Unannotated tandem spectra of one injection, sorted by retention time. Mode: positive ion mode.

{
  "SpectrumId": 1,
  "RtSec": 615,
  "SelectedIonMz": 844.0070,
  "mz": [184.0715,250.2530,263.2329,509.4358,509.4589,521.4599,535.4371,535.4810,537.4982,544.5511,546.4645,546.5571,546.5862,547.4604,547.4910,549.4646,549.4874,549.5070,549.5255,563.4885,563.5036,563.5228,571.4665,573.4976,577.4809,599.4907,599.5166,601.5347,826.7892,826.8420,827.7246],
  "relInt": [20,14,7,10,55,13,13,37,20,100,10,25,24,32,10,20,10,10,7,7,10,44,7,10,14,7,11,7,21,21,25]
}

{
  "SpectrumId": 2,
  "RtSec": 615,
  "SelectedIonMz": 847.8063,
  "mz": [263.2375,313.2752,547.4721,548.4751,549.4874,550.4896,551.5021,552.5074,573.4874,574.4904,575.5032,576.5053,577.5182,578.5234,601.5193,602.5226,604.5381,812.7203,830.7314,845.0366],
  "relInt": [5,4,40,65,71,100,14,23,60,98,48,82,6,11,30,68,6,9,36,7]
}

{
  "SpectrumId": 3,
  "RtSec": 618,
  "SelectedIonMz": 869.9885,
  "mz": [250.2615,259.1995,264.2637,313.2756,318.2695,523.4537,523.4787,543.4844,549.4897,550.4896,570.5562,570.5721,572.5880,573.4941,574.4741,574.5034,575.5050,580.5450,587.4891,597.4867,598.4797,598.5052,598.5168,598.6042,599.4769,599.5136,617.5163,757.6601,837.7367,851.8002,852.6664,852.7375,852.8203,855.7076,855.7416,855.7612],
  "relInt": [27,8,17,18,9,18,18,9,43,24,9,19,59,100,13,59,53,94,13,89,13,13,19,73,26,54,19,29,45,69,61,8,46,31,50,23]
}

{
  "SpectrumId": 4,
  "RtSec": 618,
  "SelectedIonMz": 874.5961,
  "mz": [261.2223,262.2259,263.2374,264.2419,573.4875,574.4919,575.4993,576.5057,577.5095,578.5222,579.5257,599.5042,600.5068,601.5101,602.5228,603.5262,839.7391,856.7476,857.7498,871.9648],
  "relInt": [5,4,6,4,15,41,74,100,95,37,35,31,84,87,23,25,12,7,78,7]
}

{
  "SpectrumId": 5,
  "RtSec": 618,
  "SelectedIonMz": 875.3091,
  "mz": [573.4862,574.4911,575.4992,576.5059,577.5110,578.5178,579.5248,580.5278,599.5016,600.5068,601.5107,602.5171,603.5246,839.7399,857.7515,858.7524],
  "relInt": [6,23,49,86,100,40,26,5,14,52,78,30,17,5,41,20]
}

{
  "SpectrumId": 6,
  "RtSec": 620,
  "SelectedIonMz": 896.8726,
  "mz": [311.2374,313.2740,549.4864,551.5034,575.5007,577.5195,597.4879,599.5035,601.5174,623.5037,879.7424],
  "relInt": [7,6,5,100,8,4,6,15,6,49,24]
}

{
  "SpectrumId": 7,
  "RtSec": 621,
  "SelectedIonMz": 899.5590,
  "mz": [261.2219,263.2374,265.2534,337.2743,339.2906,340.2930,549.4876,550.4907,575.5031,576.5065,577.5175,578.5223,597.4871,598.4902,599.5017,600.5045,601.5169,602.5195,603.5345,604.5361,625.5189,626.5215,627.5340,628.5375,864.7517,881.7607,882.7595,896.9045],
  "relInt": [8,7,5,5,9,5,4,5,18,27,9,13,8,14,82,95,88,97,43,59,20,37,4,8,19,9,100,9]
}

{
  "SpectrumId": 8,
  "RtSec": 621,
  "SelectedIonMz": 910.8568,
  "mz": [203.1792,262.2527,264.2690,269.2267,287.2372,299.2374,313.2726,327.2900,337.2774,339.2893,563.5007,565.5190,577.5161,589.5193,591.5319,599.5016,600.5031,601.5178,602.5161,603.5337,611.5012,612.6068,613.5189,623.5016,625.5167,628.6063,630.6185,637.5189,651.5383,828.7095,875.7525,892.8466,893.7545],
  "relInt": [5,7,6,7,8,6,7,5,4,9,35,10,62,100,24,6,4,8,4,5,44,11,23,30,14,6,19,40,9,31,6,69,72]
}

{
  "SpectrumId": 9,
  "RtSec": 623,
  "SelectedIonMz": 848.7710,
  "mz": [237.2216,239.2375,265.2528,313.2740,549.4829,550.4724,550.8235,551.0219,551.3780,551.5012,575.4985,577.0739,577.5131,603.5297,831.7411,846.0507,848.7617],
  "relInt": [5,4,8,4,100,4,4,10,4,29,89,7,74,65,23,7,43]
}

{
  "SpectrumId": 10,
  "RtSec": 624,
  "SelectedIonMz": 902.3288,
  "mz": [340.2982,576.4990,577.5239,578.5118,579.5215,580.5274,596.8575,597.8627,598.8650,600.5052,601.5110,601.5396,602.5161,603.5284,604.5317,605.5229,605.5488,613.8925,626.5222,627.5206,628.5328,629.5392,884.7599,885.7687],
  "relInt": [4,6,7,22,45,35,11,100,8,10,16,5,28,19,21,4,7,53,4,13,18,5,15,8]
}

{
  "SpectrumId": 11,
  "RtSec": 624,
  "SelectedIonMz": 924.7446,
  "mz": [201.1636,265.2528,287.2379,295.2423,313.2574,315.2689,339.2904,575.5026,577.5168,599.5020,601.5178,603.5333,623.5029,625.5166,627.5338,629.5490,651.5318,653.5484,889.7601,907.7717,921.8257],
  "relInt": [4,4,6,7,23,5,13,38,80,6,27,56,5,100,41,5,92,6,9,90,8]
}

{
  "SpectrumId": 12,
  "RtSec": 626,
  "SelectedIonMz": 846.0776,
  "mz": [252.2658,252.2759,546.4731,546.5615,547.4542,547.4721,548.4756,548.5519,548.5734,549.4815,550.4957,573.4680,573.4917,574.4634,574.4807,574.5149,575.5042,575.5345,600.5075,601.5165,601.5507,827.6404,827.6689,827.7521,828.8002,828.8430],
  "relInt": [8,8,21,74,40,91,45,4,8,100,37,13,96,13,11,13,75,4,45,60,13,15,15,10,75,31]
}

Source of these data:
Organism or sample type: Homo sapiens
Method: QTOF positive mode
Clinical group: treatment-resistant depression
Material: blood plasma
Time: about 3 weeks, before tenth ECT
Treatment: electroconvulsive therapy
Dataset: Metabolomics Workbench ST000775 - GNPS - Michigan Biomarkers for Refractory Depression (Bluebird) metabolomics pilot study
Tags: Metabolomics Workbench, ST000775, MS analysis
